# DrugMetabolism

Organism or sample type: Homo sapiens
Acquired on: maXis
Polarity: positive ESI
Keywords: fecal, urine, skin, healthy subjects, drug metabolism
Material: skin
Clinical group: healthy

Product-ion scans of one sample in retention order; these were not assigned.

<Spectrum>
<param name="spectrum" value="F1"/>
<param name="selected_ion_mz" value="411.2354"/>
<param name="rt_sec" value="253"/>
<peak_mz>117.061 125.093 141.088 153.088 197.165 239.099 327.149 373.236 409.224 411.239</peak_mz>
<i>0.07 0.07 0.10 0.09 0.07 0.08 0.08 0.11 0.11 1.00</i>
</Spectrum>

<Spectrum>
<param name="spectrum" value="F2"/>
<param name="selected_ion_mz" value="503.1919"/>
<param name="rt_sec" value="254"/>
<peak_mz>105.029 149.056 150.061 193.083 293.102 337.132 338.134 501.293</peak_mz>
<i>0.03 1.00 0.10 0.18 0.08 0.12 0.03 0.05</i>
</Spectrum>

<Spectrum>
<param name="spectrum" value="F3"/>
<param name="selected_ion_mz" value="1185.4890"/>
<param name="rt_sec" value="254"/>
<peak_mz>826.380 945.409 1005.434 1006.428 1065.449 1066.443 1125.464 1126.468 1181.550 1185.493</peak_mz>
<i>0.01 0.02 0.02 0.02 0.03 0.02 0.07 0.04 0.01 1.00</i>
</Spectrum>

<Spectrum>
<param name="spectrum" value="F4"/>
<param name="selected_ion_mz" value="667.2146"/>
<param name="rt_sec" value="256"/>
<peak_mz>337.104 338.107 339.249 353.099</peak_mz>
<i>1.00 0.16 0.05 0.11</i>
</Spectrum>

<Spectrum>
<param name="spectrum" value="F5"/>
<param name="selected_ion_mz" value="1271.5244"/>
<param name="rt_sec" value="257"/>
<peak_mz>589.319 803.500 1091.458 1151.484 1151.567 1152.487 1211.512 1212.514 1213.516 1271.529</peak_mz>
<i>0.01 0.01 0.01 0.05 0.01 0.02 0.09 0.03 0.02 1.00</i>
</Spectrum>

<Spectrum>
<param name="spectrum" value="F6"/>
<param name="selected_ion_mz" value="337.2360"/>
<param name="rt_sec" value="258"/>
<peak_mz>335.221 337.234</peak_mz>
<i>0.18 1.00</i>
</Spectrum>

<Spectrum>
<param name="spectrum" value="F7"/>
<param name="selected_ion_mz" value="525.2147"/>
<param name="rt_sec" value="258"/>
<peak_mz>213.110 243.212 261.115 262.111 305.099 403.170 409.124 522.274 523.328 525.211</peak_mz>
<i>0.02 0.02 0.11 0.02 0.10 0.03 0.05 0.02 0.07 1.00</i>
</Spectrum>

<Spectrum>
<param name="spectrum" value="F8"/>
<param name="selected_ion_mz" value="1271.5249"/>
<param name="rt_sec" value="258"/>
<peak_mz>1031.455 1091.482 1092.473 1124.318 1151.471 1152.514 1211.504 1212.512 1213.501 1271.526</peak_mz>
<i>0.01 0.01 0.01 0.01 0.03 0.02 0.06 0.04 0.01 1.00</i>
</Spectrum>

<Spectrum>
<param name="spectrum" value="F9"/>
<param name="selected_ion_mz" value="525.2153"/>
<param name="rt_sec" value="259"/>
<peak_mz>209.078 209.113 261.111 291.197 305.100 409.120 522.299 523.224 523.298 525.208</peak_mz>
<i>0.03 0.03 0.05 0.03 0.11 0.06 0.05 0.04 0.09 1.00</i>
</Spectrum>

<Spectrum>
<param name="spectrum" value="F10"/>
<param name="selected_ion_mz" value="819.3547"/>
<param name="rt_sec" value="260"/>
<peak_mz>133.086 333.201 759.322 760.337 815.420 815.499 816.399 817.426 817.507 819.351</peak_mz>
<i>0.08 0.11 0.18 0.15 0.09 0.09 0.11 0.08 0.15 1.00</i>
</Spectrum>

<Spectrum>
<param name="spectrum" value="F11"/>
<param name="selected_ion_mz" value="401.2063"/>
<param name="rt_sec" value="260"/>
<peak_mz>195.098 271.121 284.167 345.141 365.280 399.075 399.191 399.236 399.300 401.206</peak_mz>
<i>0.04 0.04 0.07 0.13 0.03 0.04 0.05 0.06 0.06 1.00</i>
</Spectrum>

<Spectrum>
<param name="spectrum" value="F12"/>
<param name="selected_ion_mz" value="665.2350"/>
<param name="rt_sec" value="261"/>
<peak_mz>177.111 331.185 335.222 337.104 338.107 351.120 352.124 353.130 663.390</peak_mz>
<i>0.05 0.03 0.04 0.52 0.09 1.00 0.25 0.06 0.05</i>
</Spectrum>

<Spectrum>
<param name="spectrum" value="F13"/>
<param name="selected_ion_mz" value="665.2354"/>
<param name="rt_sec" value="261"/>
<peak_mz>337.106 338.107 339.113 351.120 352.123 353.125 663.362</peak_mz>
<i>0.63 0.15 0.03 1.00 0.25 0.04 0.04</i>
</Spectrum>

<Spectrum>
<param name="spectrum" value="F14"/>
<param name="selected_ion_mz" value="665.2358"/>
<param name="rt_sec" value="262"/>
<peak_mz>124.079 133.083 177.114 335.130 337.106 338.110 351.122 352.124 663.375 663.428</peak_mz>
<i>0.05 0.04 0.05 0.05 0.87 0.22 1.00 0.27 0.08 0.07</i>
</Spectrum>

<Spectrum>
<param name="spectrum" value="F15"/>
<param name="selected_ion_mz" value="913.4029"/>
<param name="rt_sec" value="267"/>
<peak_mz>197.129 355.197 415.207 601.340 853.380 909.535 910.526 911.399 911.526 913.411</peak_mz>
<i>0.15 0.14 0.13 0.09 0.25 0.15 0.16 0.14 0.26 1.00</i>
</Spectrum>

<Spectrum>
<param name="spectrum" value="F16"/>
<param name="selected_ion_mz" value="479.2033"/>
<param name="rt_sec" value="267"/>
<peak_mz>153.083 189.115 293.213 309.260 331.156 425.235 463.282 476.310 477.290 479.203</peak_mz>
<i>0.04 0.07 0.05 0.04 0.03 0.04 0.05 0.04 0.08 1.00</i>
</Spectrum>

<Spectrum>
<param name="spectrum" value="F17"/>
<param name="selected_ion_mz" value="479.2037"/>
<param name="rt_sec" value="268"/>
<peak_mz>111.081 146.093 209.150 320.131 427.321 459.322 476.296 477.283 477.334 479.203</peak_mz>
<i>0.02 0.02 0.03 0.02 0.03 0.02 0.02 0.14 0.06 1.00</i>
</Spectrum>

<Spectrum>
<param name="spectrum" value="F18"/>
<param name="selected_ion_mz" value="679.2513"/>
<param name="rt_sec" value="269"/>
<peak_mz>335.224 337.105 338.107 365.137 366.140 676.902 677.406</peak_mz>
<i>0.05 1.00 0.21 0.60 0.17 0.03 0.03</i>
</Spectrum>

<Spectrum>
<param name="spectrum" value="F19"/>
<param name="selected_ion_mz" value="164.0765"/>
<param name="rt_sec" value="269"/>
<peak_mz>105.029 106.031 164.076</peak_mz>
<i>1.00 0.11 0.38</i>
</Spectrum>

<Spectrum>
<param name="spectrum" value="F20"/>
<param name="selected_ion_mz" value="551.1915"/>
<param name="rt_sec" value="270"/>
<peak_mz>105.030 149.057 150.060 193.084 194.087 341.103</peak_mz>
<i>0.03 1.00 0.08 0.29 0.04 0.07</i>
</Spectrum>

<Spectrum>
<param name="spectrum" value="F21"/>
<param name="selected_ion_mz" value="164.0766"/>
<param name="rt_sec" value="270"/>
<peak_mz>105.029 106.033 164.076</peak_mz>
<i>1.00 0.11 0.33</i>
</Spectrum>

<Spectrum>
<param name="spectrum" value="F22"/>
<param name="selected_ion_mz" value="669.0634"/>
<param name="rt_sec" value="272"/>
<peak_mz>89.055 133.085 166.088 177.110 188.102 666.424 666.719 667.062 667.397 669.059</peak_mz>
<i>0.06 0.08 0.06 0.07 0.06 0.05 0.11 0.15 0.21 1.00</i>
</Spectrum>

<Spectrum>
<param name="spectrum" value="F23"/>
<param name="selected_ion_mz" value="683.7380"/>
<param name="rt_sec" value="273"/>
<peak_mz>133.083 337.106 338.108 365.137 366.141 680.462 681.389 681.750 682.079 683.736</peak_mz>
<i>0.14 0.12 0.12 0.26 0.22 0.11 0.10 0.22 0.17 1.00</i>
</Spectrum>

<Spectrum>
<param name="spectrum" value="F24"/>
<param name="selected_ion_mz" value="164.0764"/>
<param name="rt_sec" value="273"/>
<peak_mz>105.029 106.032 164.077</peak_mz>
<i>1.00 0.09 0.33</i>
</Spectrum>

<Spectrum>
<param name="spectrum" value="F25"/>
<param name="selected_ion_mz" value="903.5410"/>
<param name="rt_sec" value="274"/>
<peak_mz>89.054 133.083 177.110 188.103 221.138 291.234 900.537 901.057 901.561 903.538</peak_mz>
<i>0.02 0.02 0.03 0.02 0.01 0.02 0.03 0.12 0.15 1.00</i>
</Spectrum>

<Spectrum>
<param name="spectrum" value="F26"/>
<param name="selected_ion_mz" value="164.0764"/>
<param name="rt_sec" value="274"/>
<peak_mz>105.029 106.032 164.076</peak_mz>
<i>1.00 0.10 0.29</i>
</Spectrum>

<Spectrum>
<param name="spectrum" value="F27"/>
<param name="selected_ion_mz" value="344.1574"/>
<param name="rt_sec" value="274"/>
<peak_mz>105.029 163.073 164.076</peak_mz>
<i>0.14 1.00 0.11</i>
</Spectrum>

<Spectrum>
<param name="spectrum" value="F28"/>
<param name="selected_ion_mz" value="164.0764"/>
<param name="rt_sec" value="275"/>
<peak_mz>105.029 106.033 164.076</peak_mz>
<i>1.00 0.09 0.31</i>
</Spectrum>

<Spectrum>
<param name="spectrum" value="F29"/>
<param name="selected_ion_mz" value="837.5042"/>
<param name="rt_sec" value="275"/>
<peak_mz>89.054 133.083 177.110 221.139 247.204 291.233 834.495 835.019 835.524 837.500</peak_mz>
<i>0.03 0.05 0.04 0.03 0.02 0.03 0.04 0.14 0.16 1.00</i>
</Spectrum>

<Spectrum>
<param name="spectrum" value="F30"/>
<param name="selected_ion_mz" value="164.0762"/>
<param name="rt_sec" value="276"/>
<peak_mz>105.029 106.033 164.076</peak_mz>
<i>1.00 0.09 0.35</i>
</Spectrum>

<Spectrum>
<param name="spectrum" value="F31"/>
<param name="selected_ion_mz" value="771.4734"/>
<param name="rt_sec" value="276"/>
<peak_mz>89.055 133.083 177.110 221.139 247.204 265.164 291.231 768.452 768.979 769.484</peak_mz>
<i>0.37 0.60 0.45 0.25 0.19 0.17 0.33 0.31 1.00 0.86</i>
</Spectrum>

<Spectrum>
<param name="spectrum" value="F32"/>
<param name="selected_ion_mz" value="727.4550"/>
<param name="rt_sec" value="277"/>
<peak_mz>89.055 133.082 177.110 199.124 221.137 243.152 291.232 724.426 724.955 725.457</peak_mz>
<i>0.41 0.91 0.72 0.32 0.48 0.29 0.33 0.33 1.00 0.82</i>
</Spectrum>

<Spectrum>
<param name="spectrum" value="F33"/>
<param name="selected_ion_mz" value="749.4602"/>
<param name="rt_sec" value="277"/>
<peak_mz>89.055 133.082 177.110 199.125 221.138 247.203 291.231 746.444 746.967 747.470</peak_mz>
<i>0.35 0.63 0.47 0.20 0.23 0.17 0.24 0.37 1.00 0.82</i>
</Spectrum>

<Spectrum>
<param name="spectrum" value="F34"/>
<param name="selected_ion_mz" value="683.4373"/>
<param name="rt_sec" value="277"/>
<peak_mz>89.055 133.084 177.110 221.138 243.151 247.205 265.166 680.402 680.922 681.431</peak_mz>
<i>0.52 1.00 0.84 0.45 0.32 0.33 0.35 0.34 0.45 0.51</i>
</Spectrum>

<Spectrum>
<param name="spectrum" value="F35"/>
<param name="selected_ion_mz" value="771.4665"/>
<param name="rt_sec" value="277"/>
<peak_mz>89.055 133.083 177.110 199.124 221.136 291.229 768.453 768.980 769.487 771.461</peak_mz>
<i>0.03 0.07 0.07 0.02 0.03 0.03 0.04 0.20 0.17 1.00</i>
</Spectrum>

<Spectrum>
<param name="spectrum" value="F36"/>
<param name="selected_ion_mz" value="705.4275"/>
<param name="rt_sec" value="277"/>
<peak_mz>89.054 133.083 177.111 221.137 291.232 365.137 366.139 702.943 703.446 705.422</peak_mz>
<i>0.03 0.06 0.05 0.04 0.03 1.00 0.19 0.13 0.08 0.78</i>
</Spectrum>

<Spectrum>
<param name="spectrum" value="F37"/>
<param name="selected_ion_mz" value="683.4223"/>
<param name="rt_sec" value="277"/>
<peak_mz>89.055 133.083 165.089 177.110 221.137 247.206 291.231 680.400 680.927 681.430</peak_mz>
<i>0.60 0.88 0.26 0.63 0.50 0.26 0.34 0.35 1.00 0.72</i>
</Spectrum>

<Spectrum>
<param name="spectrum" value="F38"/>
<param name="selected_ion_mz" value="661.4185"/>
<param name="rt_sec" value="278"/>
<peak_mz>89.055 133.083 177.111 221.138 243.149 291.232 365.136 658.384 658.914 659.419</peak_mz>
<i>0.76 0.95 1.00 0.51 0.39 0.58 0.47 0.39 0.88 0.68</i>
</Spectrum>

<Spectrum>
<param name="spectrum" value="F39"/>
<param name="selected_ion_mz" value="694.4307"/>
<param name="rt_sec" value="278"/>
<peak_mz>89.054 133.082 177.110 188.102 210.115 254.143 276.156 291.233 691.394 691.896</peak_mz>
<i>0.44 1.00 0.46 0.37 0.35 0.33 0.31 0.46 0.45 0.31</i>
</Spectrum>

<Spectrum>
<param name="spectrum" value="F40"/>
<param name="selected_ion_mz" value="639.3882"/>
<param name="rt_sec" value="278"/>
<peak_mz>89.055 133.083 177.110 221.137 247.204 291.233 636.373 636.901 637.404 639.382</peak_mz>
<i>0.05 0.09 0.06 0.04 0.02 0.04 0.03 0.07 0.06 1.00</i>
</Spectrum>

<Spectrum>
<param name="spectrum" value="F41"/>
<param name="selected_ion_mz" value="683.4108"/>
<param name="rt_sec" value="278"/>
<peak_mz>89.054 133.083 166.088 177.111 221.138 291.231 680.408 680.927 681.432 683.409</peak_mz>
<i>0.05 0.07 0.02 0.05 0.03 0.04 0.03 0.10 0.07 1.00</i>
</Spectrum>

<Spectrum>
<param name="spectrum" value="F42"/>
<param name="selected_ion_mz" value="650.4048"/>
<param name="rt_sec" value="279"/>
<peak_mz>89.054 133.082 166.089 177.111 184.073 232.128 247.205 291.230 407.203 647.372</peak_mz>
<i>0.59 1.00 0.50 0.56 0.49 0.55 0.38 0.38 0.37 0.67</i>
</Spectrum>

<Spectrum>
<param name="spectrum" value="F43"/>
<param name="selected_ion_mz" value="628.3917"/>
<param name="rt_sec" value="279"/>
<peak_mz>89.054 133.081 166.089 177.110 188.102 247.206 254.141 291.232 407.205 628.384</peak_mz>
<i>0.72 1.00 0.45 0.71 0.46 0.38 0.41 0.60 0.37 0.37</i>
</Spectrum>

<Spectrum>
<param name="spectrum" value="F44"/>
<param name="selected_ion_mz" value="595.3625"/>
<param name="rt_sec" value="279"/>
<peak_mz>89.055 133.083 155.097 177.110 221.137 291.234 592.349 592.875 593.376 595.357</peak_mz>
<i>0.06 0.09 0.04 0.06 0.03 0.03 0.04 0.04 0.04 1.00</i>
</Spectrum>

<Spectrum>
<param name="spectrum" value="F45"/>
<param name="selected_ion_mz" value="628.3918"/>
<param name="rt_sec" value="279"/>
<peak_mz>89.055 133.082 166.088 177.111 188.102 254.145 291.231 303.227 333.210 628.391</peak_mz>
<i>0.73 1.00 0.44 0.64 0.29 0.47 0.34 0.30 0.23 0.24</i>
</Spectrum>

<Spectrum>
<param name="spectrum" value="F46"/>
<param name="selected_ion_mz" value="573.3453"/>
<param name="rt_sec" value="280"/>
<peak_mz>89.054 133.083 177.111 221.137 291.232 562.350 570.333 570.861 571.370 573.343</peak_mz>
<i>0.04 0.06 0.06 0.04 0.03 0.02 0.03 0.03 0.04 1.00</i>
</Spectrum>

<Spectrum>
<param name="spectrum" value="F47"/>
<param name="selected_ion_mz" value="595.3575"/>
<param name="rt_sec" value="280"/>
<peak_mz>89.054 133.084 155.097 177.109 221.137 291.234 592.352 592.872 593.381 595.357</peak_mz>
<i>0.06 0.08 0.03 0.04 0.04 0.03 0.04 0.07 0.05 1.00</i>
</Spectrum>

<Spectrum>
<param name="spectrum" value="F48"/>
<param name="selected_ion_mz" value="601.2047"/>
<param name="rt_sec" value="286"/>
<peak_mz>133.084 177.112 233.079 381.096 382.095 479.165 583.443 597.393 598.392 601.204</peak_mz>
<i>0.02 0.01 0.03 0.06 0.01 0.02 0.01 0.01 0.01 1.00</i>
</Spectrum>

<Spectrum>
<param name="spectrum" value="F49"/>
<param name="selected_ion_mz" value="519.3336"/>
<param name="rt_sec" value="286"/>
<peak_mz>517.371 519.332</peak_mz>
<i>1.00 0.38</i>
</Spectrum>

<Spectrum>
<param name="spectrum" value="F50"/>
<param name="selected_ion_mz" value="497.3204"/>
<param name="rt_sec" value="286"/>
<peak_mz>85.098 89.054 133.083 177.111 221.138 494.313 494.813 495.309 495.392 497.320</peak_mz>
<i>0.04 0.08 0.11 0.07 0.02 0.03 0.05 0.02 0.04 1.00</i>
</Spectrum>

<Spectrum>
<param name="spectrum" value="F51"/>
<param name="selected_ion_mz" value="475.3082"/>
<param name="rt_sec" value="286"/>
<peak_mz>473.345 475.307</peak_mz>
<i>1.00 0.36</i>
</Spectrum>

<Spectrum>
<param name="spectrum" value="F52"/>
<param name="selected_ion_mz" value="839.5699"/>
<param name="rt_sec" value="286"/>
<peak_mz>133.082 177.111 241.143 835.609 836.499 837.551 837.617 839.570</peak_mz>
<i>0.01 0.01 0.01 0.02 0.01 0.01 0.01 1.00</i>
</Spectrum>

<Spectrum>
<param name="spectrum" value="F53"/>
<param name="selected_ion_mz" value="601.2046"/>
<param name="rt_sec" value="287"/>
<peak_mz>89.055 133.080 177.109 233.078 381.095 382.100 479.168 480.168 583.445 601.204</peak_mz>
<i>0.01 0.01 0.01 0.03 0.06 0.01 0.03 0.01 0.01 1.00</i>
</Spectrum>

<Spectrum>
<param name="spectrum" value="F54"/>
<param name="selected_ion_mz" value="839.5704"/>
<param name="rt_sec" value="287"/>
<peak_mz>89.054 835.617 836.619 837.560 837.623 839.569</peak_mz>
<i>0.01 0.01 0.01 0.01 0.01 1.00</i>
</Spectrum>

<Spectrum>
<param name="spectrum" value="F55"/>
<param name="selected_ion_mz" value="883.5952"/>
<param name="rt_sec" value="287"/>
<peak_mz>177.108 283.262 879.636 880.640 881.579 883.594</peak_mz>
<i>0.01 0.01 0.02 0.02 0.01 1.00</i>
</Spectrum>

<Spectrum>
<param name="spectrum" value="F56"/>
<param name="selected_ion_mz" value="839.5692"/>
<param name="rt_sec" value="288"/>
<peak_mz>133.083 283.263 835.618 836.622 839.569</peak_mz>
<i>0.01 0.01 0.02 0.01 1.00</i>
</Spectrum>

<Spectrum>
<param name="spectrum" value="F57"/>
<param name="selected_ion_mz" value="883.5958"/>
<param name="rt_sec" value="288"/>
<peak_mz>89.054 221.136 879.640 880.630 883.595</peak_mz>
<i>0.01 0.01 0.02 0.01 1.00</i>
</Spectrum>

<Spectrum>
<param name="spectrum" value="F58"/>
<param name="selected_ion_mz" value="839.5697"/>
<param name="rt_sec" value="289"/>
<peak_mz>133.082 283.263 835.615 836.618 839.569</peak_mz>
<i>0.01 0.01 0.01 0.01 1.00</i>
</Spectrum>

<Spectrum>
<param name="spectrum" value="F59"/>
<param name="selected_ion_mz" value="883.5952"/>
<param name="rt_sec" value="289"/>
<peak_mz>879.646 880.656 883.595</peak_mz>
<i>0.02 0.01 1.00</i>
</Spectrum>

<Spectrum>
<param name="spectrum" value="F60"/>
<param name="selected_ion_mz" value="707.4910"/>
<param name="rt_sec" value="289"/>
<peak_mz>704.542 707.491</peak_mz>
<i>0.01 1.00</i>
</Spectrum>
